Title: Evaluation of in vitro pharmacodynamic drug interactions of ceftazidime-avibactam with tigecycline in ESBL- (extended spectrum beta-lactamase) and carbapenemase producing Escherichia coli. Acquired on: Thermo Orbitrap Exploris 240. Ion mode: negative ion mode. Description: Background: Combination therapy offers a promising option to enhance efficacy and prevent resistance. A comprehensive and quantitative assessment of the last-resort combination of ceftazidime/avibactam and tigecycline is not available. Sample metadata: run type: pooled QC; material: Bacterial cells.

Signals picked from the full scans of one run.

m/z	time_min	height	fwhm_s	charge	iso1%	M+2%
363.173	4.97	4.9e5	11	1	8	-
228.050	4.97	9.6e4	17	-	-	-
445.176	4.97	8.6e4	9	-	-	-
423.182	4.97	8.2e4	12	-	-	-
572.227	4.97	6.9e4	9	-	-	-
252.095	4.98	6.4e5	17	1	5	-
379.147	4.98	3.1e5	11	-	-	-
312.104	4.98	1.6e5	16	-	-	-
355.188	4.98	1.3e5	30	-	-	-
328.081	4.98	1.1e5	16	-	-	-
61.018	4.99	2.2e6	12	-	-	-
227.104	4.99	6.0e5	9	1	11	-
267.233	4.99	2.6e5	292	-	-	-
231.135	4.99	8.4e4	26	-	-	-
290.099	5.00	2.2e5	8	-	-	-
170.062	5.00	1.8e5	5	-	-	-
461.150	5.00	7.1e4	12	-	-	-
170.097	5.01	2.7e5	9	-	-	-
305.956	5.01	2.2e5	12	-	-	-
303.959	5.01	2.1e5	11	-	-	-
307.953	5.01	1.1e5	12	-	-	-
106.041	5.02	1.9e5	4	-	-	-
132.868	5.03	6.4e5	4	-	-	-
281.249	5.05	7.1e5	341	-	-	-
346.160	5.06	7.0e4	13	-	-	-
73.030	5.07	7.8e5	7	-	-	-
136.101	5.07	3.5e5	5	-	-	-
73.030	5.08	7.6e5	4	-	-	-
168.836	5.08	5.8e5	8	-	-	-
330.186	5.08	1.2e5	15	-	-	-
60.017	5.10	1.1e5	3	-	-	-
146.966	5.12	2.0e6	5	-	-	-
164.072	5.12	9.3e5	7	-	-	-
243.062	5.12	3.1e5	9	-	-	-
89.024	5.12	2.6e5	22	-	-	-
137.101	5.17	1.2e5	6	-	-	-
179.038	5.17	1.2e5	20	-	-	-
61.018	5.18	2.2e6	11	-	-	-
73.030	5.18	7.4e5	4	-	-	-
223.798	5.19	1.7e5	26	-	-	-
221.801	5.19	1.6e5	26	-	-	-
137.082	5.19	1.1e5	9	-	-	-
272.099	5.19	8.4e4	12	-	-	-
219.108	5.21	7.5e5	15	-	-	-
313.172	5.21	1.7e5	10	-	-	-
168.836	5.22	8.4e5	9	-	-	-
172.830	5.22	6.4e5	15	-	-	-
343.166	5.22	2.2e5	11	1	11	-
212.091	5.22	2.1e5	13	-	-	-
295.094	5.22	1.5e5	14	-	-	-
290.181	5.22	1.5e5	9	-	-	-
357.207	5.22	1.2e5	9	-	-	-
225.796	5.22	1.1e5	25	-	-	-
350.190	5.22	8.8e4	7	-	-	-
228.064	5.22	8.1e4	13	-	-	-
235.954	5.22	7.8e4	16	-	-	-
136.101	5.23	9.3e5	12	-	-	-
297.198	5.23	2.6e5	10	-	-	-
316.079	5.23	9.6e4	9	1	28	-
233.092	5.23	8.3e4	11	-	-	-
275.139	5.23	6.9e4	9	-	-	-
235.082	5.24	3.0e5	14	-	-	-
279.116	5.24	2.4e5	14	-	-	-
222.082	5.24	2.0e5	16	-	-	-
306.155	5.24	9.2e4	9	-	-	-
132.868	5.25	5.6e5	17	-	-	-
138.988	5.25	7.8e4	31	-	-	-
136.863	5.26	1.5e5	21	-	-	-
164.058	5.27	1.2e5	11	-	-	-
73.030	5.28	6.9e5	8	-	-	-
61.018	5.30	2.1e6	2	-	-	-
61.018	5.32	2.2e6	4	-	-	-
132.868	5.35	5.0e5	6	-	-	-
65.015	5.35	1.9e5	11	-	-	-
174.829	5.36	3.0e5	21	-	-	-
199.849	5.39	3.9e5	30	1	16	-
176.827	5.39	9.1e4	3	-	-	-
73.030	5.40	6.4e5	9	-	-	-
209.949	5.40	5.0e5	37	-	-	-
106.041	5.40	1.8e5	3	-	-	-
180.924	5.40	1.3e5	17	-	-	-
198.853	5.40	8.8e4	18	1	10	70
201.026	5.41	1.5e6	46	-	-	-
156.991	5.42	5.0e5	37	-	-	-
170.833	5.43	1.9e6	41	1	5	45
168.836	5.43	1.2e6	19	-	-	-
176.826	5.43	1.1e5	4	-	-	-
122.025	5.43	7.0e4	14	-	-	-
197.852	5.44	1.6e6	31	-	-	-
201.848	5.44	2.7e5	31	-	-	-
242.078	5.44	7.6e4	9	-	-	-
61.018	5.46	2.1e6	8	-	-	-
224.871	5.46	9.3e4	28	-	-	-
199.851	5.47	2.3e5	28	-	-	-
195.855	5.48	1.3e6	30	-	-	-
61.018	5.50	2.0e6	4	-	-	-
274.093	5.50	7.3e5	9	1	11	1
337.089	5.50	5.6e5	9	1	14	2
227.140	5.51	4.5e5	20	-	-	-
210.950	5.52	7.4e4	37	-	-	-
61.018	5.53	2.1e6	2	-	-	-
244.897	5.53	7.1e4	23	-	-	-
73.030	5.54	5.7e5	2	-	-	-
222.874	5.56	9.7e4	26	-	-	-
65.015	5.57	2.2e5	22	-	-	-
61.018	5.59	2.1e6	2	-	-	-
132.868	5.59	4.9e5	3	-	-	-
174.827	5.59	1.6e5	38	-	-	-
176.826	5.59	1.2e5	9	-	-	-
198.853	5.59	9.5e4	7	-	-	-
211.947	5.59	8.0e4	34	-	-	-
61.018	5.61	2.2e6	4	-	-	-
137.108	5.63	1.2e5	12	-	-	-
136.101	5.64	7.7e5	5	-	-	-
155.010	5.64	2.0e5	9	-	-	-
179.038	5.64	1.1e5	29	-	-	-
137.083	5.64	9.0e4	9	-	-	-
73.030	5.65	5.5e5	8	-	-	-
131.091	5.65	1.8e5	13	-	-	-
176.826	5.65	1.2e5	9	-	-	-
270.971	5.65	9.8e4	15	-	-	-
239.988	5.65	9.0e4	6	-	-	-
168.836	5.66	1.1e6	4	-	-	-
111.020	5.66	2.4e5	67	-	-	-
297.198	5.66	2.0e5	10	-	-	-
343.166	5.66	1.5e5	10	-	-	-
357.207	5.66	1.0e5	11	1	15	18
219.108	5.67	7.6e5	14	1	4	-
235.082	5.67	3.0e5	14	-	-	-
295.094	5.67	1.8e5	14	-	-	-
272.968	5.67	1.4e5	13	-	-	-
279.116	5.68	2.8e5	13	-	-	-
136.108	5.68	1.6e5	11	1	13	21
313.172	5.68	1.2e5	10	-	-	-
61.018	5.70	2.1e6	4	-	-	-
89.024	5.70	3.1e5	36	-	-	-
172.832	5.70	2.4e5	31	-	-	-
136.863	5.70	1.5e5	12	-	-	-
168.836	5.72	1.1e6	4	-	-	-
198.853	5.72	9.3e4	7	-	-	-
162.940	5.77	9.8e4	37	-	-	-
137.109	5.77	7.1e4	11	-	-	-
61.018	5.80	2.0e6	3	-	-	-
73.030	5.80	5.4e5	16	-	-	-
141.017	5.81	1.7e6	56	-	-	-
296.074	5.82	7.3e5	9	1	11	2
154.058	5.84	4.3e5	8	-	-	-
269.055	5.84	2.7e5	9	1	10	30
155.874	5.84	7.1e4	20	-	-	-
201.026	5.85	1.8e6	25	-	-	-
83.025	5.85	2.9e5	74	-	-	-
180.924	5.85	2.1e5	18	1	6	42
233.078	5.89	3.1e5	9	1	9	-
143.046	5.89	1.1e5	7	-	-	-
236.105	5.91	1.0e5	18	-	-	-
141.017	5.92	1.7e6	7	-	-	-
176.093	5.92	1.6e6	7	-	-	-
202.026	5.92	2.2e5	99	-	-	-
102.056	5.92	1.8e5	14	-	-	-
60.018	5.95	8.5e4	6	-	-	-
98.025	5.95	7.1e4	16	-	-	-
61.018	5.96	2.1e6	5	-	-	-
154.058	5.96	9.0e5	7	-	-	-
234.976	5.96	2.0e5	95	-	-	-
176.093	5.97	1.9e6	2	1	7	1
201.026	5.97	1.8e6	2	-	-	-
218.006	5.97	8.2e4	84	-	-	-
227.104	5.97	7.9e4	8	-	-	-
89.024	5.98	7.2e5	16	-	-	-
132.868	5.98	6.4e5	29	-	-	-
61.018	5.99	2.0e6	4	-	-	-
235.974	5.99	3.2e5	101	-	-	-
83.025	5.99	2.9e5	6	-	-	-
176.093	6.00	2.0e6	4	1	7	-
213.125	6.00	1.4e5	14	-	-	-
179.038	6.00	8.8e4	6	-	-	-
141.017	6.01	1.7e6	3	-	-	-
154.058	6.01	1.3e6	3	-	-	-
360.119	6.01	8.3e4	10	-	-	-
201.026	6.02	1.9e6	22	1	6	-
136.863	6.02	1.7e5	19	-	-	-
133.051	6.02	9.1e4	14	-	-	-
147.066	6.02	8.9e4	15	-	-	-
217.119	6.03	2.0e5	15	1	12	-
283.029	6.03	7.1e4	49	-	-	-
187.109	6.04	3.0e5	7	1	8	-
203.023	6.05	2.6e5	95	-	-	-
217.003	6.06	1.3e6	90	-	-	-
156.991	6.06	5.8e5	24	-	-	-
65.015	6.06	1.7e5	54	-	-	-
236.971	6.06	8.1e4	82	-	-	-
146.966	6.08	1.5e6	3	-	-	-
78.919	6.08	9.7e4	2	-	-	-
61.018	6.09	2.1e6	4	-	-	-
154.058	6.09	1.9e6	5	-	-	-
168.836	6.09	7.3e5	2	-	-	-
80.917	6.10	3.3e5	2	-	-	-
201.848	6.10	7.8e4	2	-	-	-
156.991	6.11	5.4e5	8	-	-	-
73.030	6.11	4.8e5	15	-	-	-
78.919	6.11	3.6e5	2	-	-	-
176.826	6.12	1.2e5	4	-	-	-
179.038	6.12	9.9e4	4	-	-	-
222.765	6.14	5.9e5	6	-	-	-
80.917	6.14	4.9e5	5	-	-	-
256.735	6.14	4.3e5	4	-	-	-
264.726	6.14	2.6e5	4	-	-	-
242.966	6.14	1.7e5	79	-	-	-
306.678	6.14	1.5e5	4	-	-	-
169.850	6.14	1.4e5	7	-	-	-
287.750	6.14	1.3e5	4	-	-	-
244.965	6.14	1.1e5	78	-	-	-
212.786	6.15	1.3e6	7	-	-	-
260.730	6.15	1.1e6	5	1	7	56
258.733	6.15	1.1e6	4	-	-	-
218.778	6.15	6.9e5	6	1	9	40
241.802	6.15	5.8e5	6	1	5	73
224.763	6.15	4.4e5	6	-	-	-
239.805	6.15	3.5e5	6	-	-	-
220.767	6.15	2.4e5	6	-	-	-
304.680	6.15	2.0e5	4	-	-	-
245.798	6.15	1.6e5	6	-	-	-
302.683	6.15	1.5e5	4	-	-	-
285.752	6.15	1.3e5	4	-	-	-
163.897	6.15	1.1e5	6	-	-	-
165.895	6.15	1.0e5	6	-	-	-
167.852	6.15	1.0e5	7	-	-	-
226.761	6.15	9.9e4	6	-	-	-
137.105	6.16	1.3e6	17	-	-	-
180.813	6.16	2.5e5	9	-	-	-
61.018	6.17	2.1e6	4	-	-	-
178.815	6.17	8.2e5	9	-	-	-
176.817	6.17	5.3e5	9	-	-	-
333.872	6.17	2.9e5	6	1	9	76
240.970	6.17	2.8e5	81	-	-	-
331.874	6.17	1.7e5	6	-	-	-
337.867	6.17	8.5e4	6	-	-	-
174.829	6.18	5.4e5	7	-	-	-
182.811	6.18	8.5e4	9	-	-	-
282.084	6.19	1.1e6	7	1	11	-
148.044	6.21	7.4e5	5	-	-	-
132.868	6.21	4.1e5	4	-	-	-
345.080	6.23	1.1e5	6	-	-	-
61.018	6.24	2.2e6	7	-	-	-
346.027	6.24	9.4e4	12	-	-	-
235.954	6.24	8.7e4	11	-	-	-
291.919	6.25	4.6e5	11	1	12	42
239.035	6.25	3.5e5	17	-	-	-
296.069	6.25	1.8e5	14	1	13	25
312.047	6.25	1.4e5	14	-	-	-
212.016	6.25	1.2e5	14	-	-	-
179.038	6.25	9.9e4	8	-	-	-
105.051	6.25	9.3e4	11	-	-	-
89.024	6.26	1.7e6	6	-	-	-
174.829	6.26	6.8e5	4	-	-	-
156.053	6.26	4.8e5	12	-	-	-
331.105	6.26	2.5e5	9	-	-	-
153.061	6.26	2.0e5	11	1	7	-
407.091	6.26	8.1e4	7	-	-	-
148.044	6.27	1.0e6	4	1	5	4
287.924	6.27	7.5e5	10	-	-	-
236.061	6.27	5.4e5	14	-	-	-
153.054	6.27	5.2e5	10	-	-	-
172.832	6.27	3.5e5	14	-	-	-
176.826	6.27	2.5e5	8	-	-	-
356.172	6.27	1.8e5	13	-	-	-
347.079	6.27	1.6e5	8	-	-	-
281.911	6.27	9.6e4	10	-	-	-
283.908	6.27	9.4e4	10	-	-	-
391.113	6.27	7.9e4	9	-	-	-
289.921	6.28	1.0e6	9	1	8	-
132.868	6.28	6.7e5	9	-	-	-
73.030	6.28	4.5e5	4	-	-	-
252.035	6.28	2.4e5	14	-	-	-
136.863	6.29	1.8e5	24	-	-	-
162.940	6.29	9.1e4	29	-	-	-
155.057	6.29	8.1e4	11	-	-	-
154.054	6.29	8.0e4	10	-	-	-
281.099	6.30	1.8e6	6	1	9	1
89.024	6.30	1.8e6	5	1	3	-
437.214	6.30	1.2e5	4	1	17	-
179.038	6.30	9.9e4	22	-	-	-
134.865	6.31	3.2e5	20	-	-	-
254.080	6.31	1.8e5	6	-	-	-
353.968	6.31	1.7e5	6	1	12	64
351.971	6.31	1.4e5	6	-	-	-
187.042	6.31	9.6e4	2	-	-	-
88.040	6.31	9.4e4	12	-	-	-
388.074	6.31	9.1e4	6	-	-	-
255.009	6.31	6.9e4	17	-	-	-
61.018	6.32	2.1e6	2	-	-	-
141.017	6.33	1.9e6	19	-	-	-
73.030	6.33	4.7e5	3	-	-	-
61.018	6.35	2.0e6	3	-	-	-
86.000	6.35	8.1e4	54	-	-	-
200.850	6.38	7.2e4	13	-	-	-
61.018	6.39	2.1e6	4	-	-	-
174.829	6.40	1.2e6	26	-	-	-
201.848	6.40	3.2e5	23	-	-	-
175.828	6.40	1.0e5	25	-	-	-
197.852	6.43	1.8e6	21	1	6	24
73.030	6.43	4.6e5	2	-	-	-
141.017	6.44	2.1e6	7	-	-	-
195.855	6.44	1.5e6	22	-	-	-
174.827	6.46	4.5e5	27	-	-	-
141.017	6.48	2.1e6	6	-	-	-
170.836	6.48	1.5e5	2	-	-	-
73.030	6.49	4.9e5	8	-	-	-
176.826	6.49	4.3e5	24	-	-	-
180.924	6.49	7.3e4	25	-	-	-
89.024	6.50	1.1e6	2	-	-	-
125.900	6.50	7.7e4	38	-	-	-
328.045	6.52	9.3e4	4	-	-	-
160.062	6.54	9.9e4	6	-	-	-
163.061	6.54	7.9e4	5	-	-	-
187.109	6.54	7.2e4	6	-	-	-
61.018	6.55	2.0e6	4	-	-	-
171.834	6.55	2.7e5	6	-	-	-
217.119	6.56	7.2e4	8	-	-	-
141.017	6.57	2.0e6	2	-	-	-
146.966	6.57	1.6e6	6	-	-	-
156.991	6.60	5.3e5	5	-	-	-
61.018	6.61	2.0e6	6	-	-	-
141.017	6.61	2.0e6	6	-	-	-
121.089	6.63	4.1e5	19	-	-	-
136.863	6.63	1.2e5	3	-	-	-
61.018	6.65	2.0e6	2	-	-	-
132.868	6.65	4.5e5	9	-	-	-
154.058	6.66	6.6e5	6	-	-	-
61.018	6.67	2.0e6	3	-	-	-
146.966	6.67	1.6e6	3	-	-	-
137.105	6.68	6.4e5	14	-	-	-
179.038	6.69	9.7e4	9	-	-	-
61.018	6.71	1.9e6	2	-	-	-
121.089	6.71	1.8e6	4	-	-	-
89.024	6.71	7.2e5	19	-	-	-
136.863	6.71	1.2e5	6	-	-	-
116.072	6.73	5.5e5	4	-	-	-
116.072	6.76	1.1e6	2	-	-	-
154.058	6.76	5.7e5	3	-	-	-
264.148	6.76	2.4e5	7	-	-	-
288.193	6.77	4.0e5	6	1	17	-
291.167	6.77	2.1e5	6	1	14	-
266.145	6.77	8.5e4	6	1	15	-
61.018	6.78	1.9e6	2	-	-	-
165.019	6.78	6.8e5	3	-	-	-
136.863	6.80	1.3e5	4	-	-	-
168.836	6.81	1.5e6	8	-	-	-
132.868	6.81	4.3e5	7	-	-	-
172.832	6.81	2.3e5	7	-	-	-
146.966	6.82	1.6e6	4	-	-	-
61.018	6.84	2.1e6	6	-	-	-
213.125	6.84	3.7e5	6	1	11	-
120.085	6.87	4.3e5	7	-	-	-
61.018	6.88	2.0e6	3	-	-	-
198.075	6.88	8.7e4	13	-	-	-
146.966	6.89	1.7e6	11	-	-	-
219.065	6.89	1.3e5	14	-	-	-
179.038	6.89	9.9e4	2	-	-	-
73.030	6.90	7.3e5	2	-	-	-
203.092	6.90	2.8e5	15	-	-	-
122.086	6.90	7.9e4	13	-	-	-
61.018	6.91	2.1e6	3	-	-	-
132.868	6.91	4.4e5	6	-	-	-
194.906	6.91	1.7e5	15	-	-	-
176.826	6.91	1.4e5	4	-	-	-
179.047	6.91	7.5e4	15	-	-	-
136.892	6.92	2.8e5	16	-	-	-
356.172	6.92	1.7e5	19	-	-	-
143.035	6.92	1.3e5	3	-	-	-
116.929	6.92	1.1e5	21	-	-	-
171.834	6.92	1.0e5	7	-	-	-
135.895	6.92	9.2e4	17	-	-	-
134.895	6.94	7.9e5	12	-	-	-
132.868	6.94	4.2e5	5	-	-	-
121.091	6.94	1.1e5	9	-	-	-
121.092	6.95	7.7e4	9	-	-	-
61.018	6.96	2.0e6	2	-	-	-
119.947	6.96	1.6e5	28	-	-	-
127.001	6.99	1.7e5	92	-	-	-
168.836	7.00	1.2e6	7	-	-	-
65.015	7.00	1.9e5	30	-	-	-
106.041	7.00	1.5e5	2	-	-	-
171.066	7.01	1.9e6	4	1	9	1
89.024	7.01	5.5e5	9	-	-	-
103.040	7.01	1.3e5	6	-	-	-
179.038	7.01	1.0e5	7	-	-	-
209.949	7.02	4.0e5	4	1	12	13
165.837	7.02	2.2e5	5	-	-	-
127.077	7.02	1.3e5	4	-	-	-
167.837	7.02	1.2e5	3	-	-	-
169.834	7.02	1.0e5	3	-	-	-
208.935	7.03	3.0e5	6	-	-	-
210.932	7.03	1.2e5	6	-	-	-
286.912	7.03	1.2e5	4	-	-	-
187.109	7.03	9.2e4	10	-	-	-
232.925	7.03	9.1e4	4	-	-	-
235.954	7.03	8.3e4	17	-	-	-
192.856	7.03	7.5e4	8	-	-	-
155.002	7.04	3.1e5	37	-	-	-
